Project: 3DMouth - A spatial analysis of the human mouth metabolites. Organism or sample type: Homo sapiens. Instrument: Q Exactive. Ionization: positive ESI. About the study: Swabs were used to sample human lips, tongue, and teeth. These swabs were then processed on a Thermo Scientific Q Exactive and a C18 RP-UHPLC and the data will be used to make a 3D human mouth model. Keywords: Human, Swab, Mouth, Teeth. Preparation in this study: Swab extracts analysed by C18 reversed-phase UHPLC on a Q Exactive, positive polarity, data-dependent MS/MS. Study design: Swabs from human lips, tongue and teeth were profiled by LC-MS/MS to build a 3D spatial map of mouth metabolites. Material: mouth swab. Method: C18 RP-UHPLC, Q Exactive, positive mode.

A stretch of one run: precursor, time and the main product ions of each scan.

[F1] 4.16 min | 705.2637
103.0756: 5 | 163.0276: 21 | 181.0380: 5 | 251.0798: 90 | 252.0831: 8 | 255.0533: 7 | 273.0640: 54 | 274.0673: 7 | 291.0746: 18 | 317.0904: 5 | 361.1164: 46 | 362.1199: 8 | 471.1535: 6 | 489.1634: 8 | 705.2642: 100

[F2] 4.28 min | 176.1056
82.0531: 59 | 83.0610: 4 | 93.0453: 4 | 94.0530: 13 | 95.0608: 24 | 96.0689: 3 | 108.0685: 12 | 119.0494: 4 | 120.0559: 8 | 134.0713: 31 | 135.0792: 83 | 136.0828: 7 | 153.0894: 6 | 161.0821: 12 | 176.1056: 100

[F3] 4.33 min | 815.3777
83.0497: 5 | 111.0443: 22 | 129.0548: 6 | 149.0708: 23 | 155.0701: 100 | 156.0737: 8 | 173.0807: 53 | 174.0865: 4 | 175.0527: 6 | 175.0865: 5 | 193.0971: 29 | 213.1019: 15 | 215.1177: 5 | 217.1069: 56 | 218.1105: 5 | 231.1132: 4 | 255.1339: 5 | 259.1074: 37 | 260.1149: 6 | 261.1330: 8 | 303.1342: 5 | 365.1703: 24 | 366.1731: 7 | 389.1801: 12 | 433.2063: 26 | 434.2108: 8 | 581.2706: 11 | 649.3057: 7

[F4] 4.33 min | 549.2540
83.0496: 7 | 87.0447: 10 | 89.0611: 6 | 99.0445: 21 | 101.0600: 7 | 103.0757: 14 | 111.0442: 27 | 118.0878: 5 | 129.0546: 10 | 155.0701: 100 | 156.0757: 9 | 173.0807: 42 | 174.0864: 5 | 185.0833: 5 | 199.0998: 4 | 217.1067: 37 | 218.1110: 6 | 229.1104: 4 | 261.1328: 8 | 271.1175: 6 | 288.0283: 15 | 389.1798: 13 | 402.1835: 6 | 433.2058: 14 | 477.2413: 5

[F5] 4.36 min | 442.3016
87.0446: 9 | 89.0611: 18 | 103.0757: 100 | 104.0802: 4 | 117.0925: 4 | 129.0927: 6 | 133.0877: 8 | 147.1034: 31 | 149.0729: 5 | 155.0722: 11 | 164.0701: 6 | 193.0970: 6 | 206.0890: 5 | 219.0805: 6 | 228.0913: 37 | 257.0913: 6 | 442.3031: 10

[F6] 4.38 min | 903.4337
83.0496: 5 | 111.0443: 17 | 129.0546: 5 | 149.0708: 20 | 155.0701: 100 | 156.0736: 9 | 173.0807: 28 | 175.0503: 4 | 175.0864: 5 | 193.0971: 22 | 213.1019: 11 | 215.1179: 5 | 217.1068: 35 | 218.1103: 5 | 231.1125: 4 | 259.1074: 29 | 260.1102: 4 | 261.1330: 11 | 303.1336: 5 | 365.1702: 16 | 389.1803: 6 | 433.2064: 20 | 434.2095: 5 | 581.2700: 6 | 649.3048: 10 | 650.3111: 4

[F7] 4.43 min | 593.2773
83.0505: 6 | 89.0611: 5 | 99.0444: 45 | 101.0600: 43 | 111.0456: 19 | 123.0934: 8 | 129.0546: 6 | 149.0710: 8 | 155.0701: 100 | 156.0737: 4 | 161.0809: 4 | 167.0839: 6 | 173.0808: 31 | 217.1068: 43 | 261.1328: 10 | 315.1442: 6 | 317.1590: 7 | 389.1882: 6 | 433.2062: 32

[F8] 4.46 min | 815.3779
83.0505: 7 | 111.0442: 25 | 129.0547: 7 | 149.0708: 20 | 155.0701: 100 | 156.0735: 9 | 173.0807: 51 | 175.0501: 6 | 175.0866: 6 | 193.0970: 29 | 213.1020: 11 | 215.1176: 5 | 217.1067: 51 | 218.1102: 6 | 231.1124: 9 | 241.0969: 5 | 259.1074: 42 | 260.1104: 7 | 261.1333: 8 | 303.1336: 8 | 365.1702: 27 | 366.1729: 6 | 389.1797: 12 | 433.2062: 25 | 434.2088: 6 | 581.2693: 7 | 649.3061: 6 | 815.3801: 5

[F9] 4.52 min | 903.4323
83.0496: 6 | 111.0443: 19 | 129.0547: 5 | 149.0709: 16 | 155.0701: 100 | 156.0735: 8 | 173.0807: 32 | 175.0501: 5 | 175.0868: 4 | 193.0970: 23 | 213.1020: 9 | 217.1068: 38 | 218.1102: 5 | 231.1125: 7 | 241.0968: 4 | 259.1074: 33 | 260.1105: 5 | 261.1331: 11 | 303.1334: 6 | 365.1702: 19 | 366.1742: 4 | 389.1801: 6 | 433.2064: 21 | 434.2095: 5 | 581.2701: 6 | 649.3058: 10 | 650.3085: 4

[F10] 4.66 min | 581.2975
89.0602: 9 | 103.0757: 45 | 104.0802: 3 | 111.0456: 5 | 133.0876: 6 | 147.1015: 14 | 155.0701: 20 | 173.0811: 7 | 217.1072: 7 | 225.0225: 4 | 225.0426: 55 | 226.0467: 23 | 227.0232: 5 | 227.0436: 16 | 251.0587: 6 | 252.0618: 4 | 293.1365: 25 | 294.1396: 5 | 297.1956: 4 | 337.1268: 43 | 338.1354: 8 | 363.1121: 5 | 381.1163: 23 | 382.1188: 6 | 437.2153: 11 | 481.2052: 33 | 482.2081: 11 | 581.2929: 100

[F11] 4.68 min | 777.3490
83.0505: 6 | 97.0774: 5 | 101.0611: 6 | 103.0768: 7 | 111.0444: 19 | 129.0562: 8 | 155.0701: 100 | 156.0760: 9 | 173.0807: 36 | 217.1069: 29 | 219.0789: 7 | 227.0249: 5 | 241.0404: 4 | 389.1797: 10 | 433.2068: 12 | 777.3539: 28

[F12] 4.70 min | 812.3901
83.0497: 5 | 111.0443: 18 | 129.0545: 6 | 155.0701: 100 | 156.0735: 9 | 173.0807: 68 | 174.0840: 6 | 199.0962: 4 | 217.1068: 58 | 218.1101: 7 | 259.1074: 4 | 261.1331: 5 | 345.1542: 6 | 389.1801: 19 | 433.2063: 36 | 434.2101: 8 | 561.2529: 6 | 605.2800: 5 | 649.3058: 9 | 797.3694: 6

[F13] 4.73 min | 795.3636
83.0496: 5 | 103.0756: 6 | 111.0442: 20 | 129.0547: 7 | 155.0701: 100 | 156.0734: 10 | 173.0807: 61 | 174.0840: 5 | 217.1067: 49 | 218.1103: 5 | 259.1073: 4 | 261.1327: 5 | 345.1544: 5 | 389.1800: 17 | 433.2064: 28 | 434.2099: 6 | 605.2800: 5 | 649.3051: 7

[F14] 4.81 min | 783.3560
83.0497: 10 | 101.0612: 7 | 111.0443: 48 | 129.0547: 22 | 147.0671: 6 | 149.0710: 20 | 155.0702: 100 | 156.0757: 8 | 173.0809: 57 | 175.0528: 5 | 185.0809: 19 | 193.0970: 16 | 213.1053: 6 | 215.1184: 7 | 217.1068: 45 | 219.0767: 7 | 229.1069: 13 | 231.1128: 7 | 259.1075: 28 | 365.1704: 17 | 389.1798: 6 | 401.1804: 26 | 402.1816: 6 | 433.2074: 10 | 549.2519: 6 | 617.2800: 24 | 618.2830: 9 | 783.3553: 17

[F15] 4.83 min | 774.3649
83.0507: 4 | 89.0612: 6 | 103.0770: 5 | 107.0720: 11 | 111.0458: 17 | 155.0725: 100 | 156.0760: 9 | 173.0835: 36 | 217.1107: 58 | 218.1142: 6 | 219.0801: 67 | 220.0795: 8 | 261.1329: 18 | 263.1026: 6 | 281.1183: 20 | 323.1697: 6 | 325.1388: 10 | 389.1797: 9 | 391.1490: 7 | 433.2063: 53 | 434.2095: 15 | 435.1847: 10 | 477.2320: 6 | 497.2124: 6 | 607.2468: 7 | 651.2740: 6 | 713.3117: 25 | 714.3145: 13

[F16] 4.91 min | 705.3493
83.0496: 5 | 84.0449: 7 | 111.0442: 14 | 127.0753: 4 | 155.0701: 100 | 156.0735: 9 | 173.0807: 27 | 217.1068: 32 | 389.1800: 6 | 433.2057: 4 | 605.2798: 7 | 649.3057: 35 | 650.3093: 14

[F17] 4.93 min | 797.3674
83.0497: 7 | 111.0443: 22 | 129.0546: 7 | 149.0710: 10 | 151.0976: 5 | 155.0701: 100 | 156.0734: 7 | 173.0807: 24 | 175.0500: 6 | 193.0970: 17 | 213.1019: 7 | 215.1177: 4 | 217.1068: 24 | 231.1126: 15 | 241.0966: 7 | 259.1074: 56 | 260.1106: 10 | 261.1335: 5 | 285.1229: 4 | 303.1335: 16 | 347.1591: 4 | 365.1706: 9 | 433.2066: 8 | 475.2069: 7 | 519.2323: 5 | 649.3049: 6 | 797.3689: 19

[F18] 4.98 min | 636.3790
89.0601: 4 | 95.0163: 4 | 103.0757: 100 | 104.0789: 5 | 115.0755: 4 | 147.0470: 13 | 147.1014: 27 | 191.0731: 6 | 207.0866: 5 | 251.1126: 5

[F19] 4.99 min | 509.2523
89.0611: 1 | 103.0758: 2 | 111.0456: 1 | 129.0924: 1 | 155.0700: 2 | 173.0808: 1 | 208.1028: 1 | 217.1104: 1 | 257.1392: 1 | 301.1616: 2 | 509.2567: 100

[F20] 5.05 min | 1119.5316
83.0505: 6 | 111.0443: 17 | 129.0547: 6 | 149.0709: 11 | 155.0701: 100 | 156.0758: 8 | 173.0808: 29 | 175.0501: 4 | 175.0869: 5 | 193.0970: 19 | 213.1019: 8 | 217.1068: 34 | 231.1125: 7 | 259.1074: 36 | 260.1104: 5 | 261.1331: 10 | 303.1334: 6 | 365.1700: 16 | 389.1801: 5 | 433.2062: 16 | 581.2711: 6 | 649.3069: 9

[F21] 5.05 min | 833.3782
83.0496: 9 | 101.0601: 6 | 111.0442: 42 | 123.0806: 4 | 129.0546: 16 | 147.0651: 5 | 155.0701: 100 | 156.0734: 9 | 173.0807: 42 | 217.1068: 36 | 218.1102: 4 | 229.1068: 13 | 389.1796: 9 | 433.2061: 13 | 649.3068: 4 | 833.3764: 93

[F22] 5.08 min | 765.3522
83.0505: 7 | 87.0452: 5 | 89.0610: 5 | 101.0612: 10 | 103.0757: 8 | 111.0443: 24 | 118.0878: 10 | 129.0549: 10 | 155.0701: 100 | 156.0760: 7 | 173.0809: 35 | 217.1067: 35 | 261.1372: 7 | 288.0338: 5 | 389.1887: 7 | 433.2067: 14 | 649.3175: 6

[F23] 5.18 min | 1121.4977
155.0704: 3 | 156.0748: 1 | 173.0827: 1 | 217.1099: 1 | 235.1061: 1 | 257.0905: 1 | 345.1443: 1 | 455.1947: 1 | 473.2050: 2 | 671.2972: 1 | 689.3110: 2 | 759.3542: 1 | 817.3627: 1 | 1121.4973: 100

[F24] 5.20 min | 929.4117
83.0496: 6 | 107.0705: 4 | 111.0442: 17 | 129.0546: 4 | 155.0701: 100 | 156.0734: 9 | 173.0807: 29 | 217.1068: 38 | 218.1102: 4 | 219.0761: 42 | 220.0794: 5 | 261.1328: 8 | 263.1021: 5 | 281.1125: 6 | 325.1389: 5 | 389.1800: 6 | 433.2062: 17 | 434.2098: 4 | 435.1742: 5 | 649.3054: 7 | 929.4106: 4

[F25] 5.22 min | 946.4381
83.0496: 5 | 107.0705: 4 | 111.0442: 18 | 129.0547: 5 | 155.0701: 100 | 156.0734: 8 | 173.0807: 31 | 217.1068: 40 | 218.1102: 4 | 219.0761: 44 | 220.0794: 5 | 261.1328: 9 | 263.1022: 5 | 281.1126: 7 | 325.1388: 5 | 389.1797: 7 | 433.2063: 21 | 434.2097: 5 | 435.1738: 6 | 649.3056: 10 | 929.4113: 9 | 930.4149: 5

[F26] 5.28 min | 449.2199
83.0496: 6 | 111.0442: 16 | 129.0547: 5 | 155.0701: 100 | 156.0734: 19 | 173.0806: 26 | 174.0842: 5 | 217.1067: 20 | 218.1102: 5 | 268.2629: 39 | 269.2662: 9 | 389.1799: 8 | 390.1830: 4 | 433.2062: 64 | 434.2096: 38 | 435.2121: 9

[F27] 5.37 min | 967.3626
111.0454: 1 | 155.0722: 7 | 217.1092: 1 | 251.0845: 4 | 330.2812: 1 | 345.7148: 1 | 361.1232: 4 | 386.7344: 1 | 397.0954: 1 | 661.3495: 1 | 951.1562: 1 | 967.3675: 100

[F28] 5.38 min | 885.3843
83.0497: 7 | 111.0443: 16 | 129.0547: 5 | 155.0702: 100 | 156.0758: 7 | 173.0808: 36 | 217.1068: 38 | 219.0762: 44 | 220.0794: 5 | 261.1328: 10 | 263.1022: 7 | 281.1130: 7 | 325.1387: 8 | 389.1806: 13 | 433.2065: 13 | 435.1749: 7 | 605.2803: 7 | 885.3817: 8

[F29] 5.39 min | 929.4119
83.0496: 6 | 107.0705: 4 | 111.0442: 20 | 155.0701: 100 | 156.0734: 8 | 173.0807: 29 | 217.1068: 37 | 219.0761: 45 | 220.0794: 5 | 261.1328: 8 | 263.1024: 4 | 281.1127: 7 | 325.1388: 7 | 389.1801: 6 | 433.2065: 16 | 435.1738: 5 | 649.3058: 7

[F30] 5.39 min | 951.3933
155.0704: 1 | 777.3511: 1 | 907.4000: 2 | 908.4039: 1 | 951.3929: 100

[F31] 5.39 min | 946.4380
83.0496: 5 | 107.0705: 5 | 111.0442: 18 | 155.0701: 100 | 156.0734: 8 | 173.0807: 31 | 217.1068: 39 | 218.1101: 4 | 219.0761: 47 | 220.0795: 6 | 261.1328: 9 | 263.1021: 4 | 281.1127: 9 | 325.1389: 7 | 389.1798: 6 | 433.2062: 21 | 434.2094: 5 | 435.1741: 6 | 649.3055: 10 | 929.4103: 7

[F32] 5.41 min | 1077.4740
83.0497: 6 | 107.0705: 5 | 111.0442: 19 | 127.0753: 4 | 129.0546: 6 | 149.0708: 31 | 155.0701: 100 | 156.0734: 8 | 173.0807: 29 | 175.0502: 7 | 175.0867: 9 | 193.0970: 26 | 213.1020: 9 | 217.1068: 33 | 218.1104: 4 | 219.0761: 33 | 231.1127: 6 | 241.0968: 7 | 259.1073: 32 | 260.1104: 5 | 261.1332: 6 | 303.1333: 6 | 323.1132: 6 | 365.1702: 20 | 389.1805: 5 | 433.2062: 11 | 581.2706: 5 | 1077.4750: 4

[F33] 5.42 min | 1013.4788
83.0505: 6 | 87.0922: 6 | 111.0443: 20 | 129.0546: 6 | 149.0708: 10 | 155.0701: 100 | 156.0758: 9 | 173.0807: 26 | 175.0526: 5 | 193.0970: 15 | 213.1053: 7 | 217.1068: 23 | 231.1124: 14 | 241.1007: 6 | 251.0798: 18 | 259.1074: 46 | 260.1109: 8 | 273.0691: 5 | 285.1229: 5 | 303.1333: 16 | 361.1166: 27 | 365.1703: 8 | 389.1800: 5 | 433.2063: 9 | 475.2057: 7 | 519.2333: 6 | 649.3046: 4 | 1013.4700: 9

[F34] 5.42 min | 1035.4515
111.0450: 2 | 155.0723: 14 | 156.0756: 1 | 173.0807: 6 | 217.1073: 5 | 219.0760: 5 | 248.1029: 1 | 254.2971: 1 | 269.7128: 1 | 293.0005: 1 | 303.1355: 1 | 370.3036: 1 | 432.9548: 1 | 433.2113: 1 | 468.9961: 1 | 674.5693: 1 | 991.4773: 1 | 1035.4506: 100

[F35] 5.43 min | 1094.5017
83.0506: 6 | 111.0443: 24 | 114.0929: 6 | 149.0708: 25 | 155.0701: 100 | 156.0760: 6 | 158.1175: 11 | 173.0807: 28 | 175.0894: 8 | 193.0971: 23 | 213.1024: 9 | 215.1210: 5 | 217.1103: 32 | 219.0762: 33 | 231.1167: 7 | 241.1011: 6 | 259.1075: 34 | 261.1373: 6 | 303.1394: 8 | 323.1190: 5 | 365.1697: 19 | 366.1787: 5 | 389.1866: 5 | 433.2043: 13 | 581.2687: 8 | 797.3802: 4 | 1077.4734: 14 | 1078.4919: 7

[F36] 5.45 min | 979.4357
83.0498: 8 | 101.0612: 6 | 111.0443: 40 | 114.1027: 13 | 115.1245: 5 | 129.0547: 14 | 155.0701: 100 | 156.0736: 8 | 173.0807: 62 | 174.0843: 5 | 185.0807: 9 | 217.1068: 38 | 229.1067: 9 | 389.1804: 11 | 401.1804: 30 | 402.1839: 6 | 433.2071: 12 | 573.2554: 5 | 617.2813: 12 | 618.2830: 5

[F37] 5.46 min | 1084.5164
83.0496: 8 | 111.0443: 26 | 129.0546: 13 | 155.0701: 100 | 156.0757: 6 | 173.0832: 43 | 185.0834: 8 | 217.1070: 35 | 229.1114: 8 | 261.1376: 7 | 345.1571: 4 | 389.1796: 10 | 401.1799: 17 | 402.1916: 6 | 433.2150: 16 | 617.2802: 12 | 649.3224: 6

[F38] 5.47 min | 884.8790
83.0496: 7 | 111.0442: 16 | 127.0753: 4 | 155.0701: 100 | 156.0734: 29 | 157.0750: 8 | 173.0806: 18 | 174.0840: 6 | 217.1067: 18 | 218.1101: 8 | 251.0797: 11 | 273.0640: 8 | 361.1164: 6 | 430.1665: 7 | 430.6684: 4 | 452.1796: 59 | 452.6812: 35 | 453.1824: 12 | 867.4105: 20 | 868.4141: 7

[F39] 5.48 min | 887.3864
155.0700: 1 | 887.3870: 100

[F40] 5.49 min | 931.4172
83.0500: 1 | 103.0766: 1 | 111.0443: 3 | 130.1356: 2 | 155.0701: 15 | 156.0733: 3 | 173.0808: 3 | 217.1105: 4 | 218.1120: 1 | 219.0798: 2 | 433.2145: 1 | 931.4131: 100

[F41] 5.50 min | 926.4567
83.0496: 5 | 111.0442: 14 | 129.0546: 4 | 155.0701: 100 | 156.0734: 9 | 173.0807: 24 | 217.1067: 25 | 261.1328: 4 | 389.1798: 6 | 433.2062: 8 | 865.4049: 14 | 866.4080: 9 | 909.4307: 6

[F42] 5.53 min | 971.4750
83.0505: 6 | 111.0443: 15 | 129.0547: 5 | 155.0701: 100 | 156.0735: 9 | 173.0807: 30 | 217.1068: 34 | 218.1102: 4 | 261.1329: 9 | 389.1800: 7 | 433.2062: 15 | 649.3064: 6

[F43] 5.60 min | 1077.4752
83.0497: 6 | 107.0705: 4 | 111.0443: 21 | 129.0547: 6 | 149.0709: 30 | 155.0702: 100 | 156.0735: 8 | 173.0809: 26 | 175.0504: 5 | 175.0868: 7 | 193.0971: 27 | 213.1020: 4 | 217.1069: 33 | 219.0762: 36 | 231.1124: 8 | 241.0969: 7 | 259.1074: 34 | 260.1107: 5 | 261.1331: 7 | 303.1335: 10 | 347.1599: 5 | 365.1702: 24 | 366.1740: 5 | 389.1805: 5 | 433.2063: 13 | 435.1737: 4 | 581.2705: 7 | 1077.4733: 6

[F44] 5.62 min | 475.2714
103.0757: 5 | 108.0685: 5 | 111.0443: 7 | 113.0599: 5 | 123.0824: 29 | 123.0933: 100 | 124.0967: 7 | 149.0709: 14 | 155.0701: 26 | 173.0807: 10 | 217.1070: 7 | 271.1436: 7 | 297.1293: 6

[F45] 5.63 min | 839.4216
83.0496: 5 | 111.0443: 15 | 129.0547: 4 | 129.0910: 43 | 155.0701: 100 | 156.0734: 9 | 173.0807: 30 | 217.1068: 37 | 218.1100: 5 | 261.1330: 7 | 345.1898: 6 | 389.1798: 8 | 433.2063: 20 | 434.2094: 5 | 649.3060: 6

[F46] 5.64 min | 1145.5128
83.0496: 7 | 111.0443: 18 | 127.0754: 4 | 129.0546: 5 | 155.0701: 100 | 156.0734: 8 | 173.0807: 27 | 217.1068: 33 | 219.0761: 36 | 261.1330: 7 | 263.1024: 4 | 281.1125: 5 | 325.1389: 4 | 389.1799: 6 | 433.2062: 13 | 649.3062: 6

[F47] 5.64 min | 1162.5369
83.0496: 6 | 111.0443: 16 | 127.0755: 4 | 129.0546: 5 | 155.0701: 100 | 156.0734: 8 | 173.0808: 29 | 217.1068: 33 | 219.0762: 37 | 261.1329: 7 | 263.1024: 4 | 281.1127: 5 | 325.1387: 4 | 389.1805: 6 | 433.2064: 15 | 435.1752: 4 | 649.3065: 8

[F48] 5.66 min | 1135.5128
103.0760: 1 | 155.0701: 2 | 156.0756: 1 | 284.0149: 1 | 399.1702: 1 | 473.2008: 1 | 543.2529: 1 | 615.2598: 1 | 685.3164: 1 | 689.3004: 1 | 759.3398: 1 | 831.3769: 1 | 901.4165: 1 | 905.4141: 1 | 906.4235: 1 | 975.4636: 1 | 1135.5131: 100

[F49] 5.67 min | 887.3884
155.0723: 1 | 887.3871: 100

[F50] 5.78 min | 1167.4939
111.0453: 1 | 155.0703: 2 | 156.0755: 1 | 184.0760: 1 | 219.0798: 1 | 405.1686: 1 | 473.2013: 1 | 475.2139: 1 | 543.2524: 1 | 647.2524: 1 | 689.3132: 1 | 759.3528: 1 | 975.4537: 1 | 993.4737: 1 | 1123.4967: 1 | 1124.5044: 1 | 1167.4926: 100

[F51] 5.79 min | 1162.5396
83.0496: 6 | 111.0442: 16 | 129.0546: 4 | 155.0700: 100 | 156.0733: 8 | 173.0807: 27 | 217.1067: 34 | 219.0760: 38 | 220.0792: 4 | 261.1328: 8 | 263.1021: 4 | 281.1126: 6 | 325.1387: 6 | 389.1800: 6 | 433.2062: 16 | 435.1743: 5 | 649.3052: 8
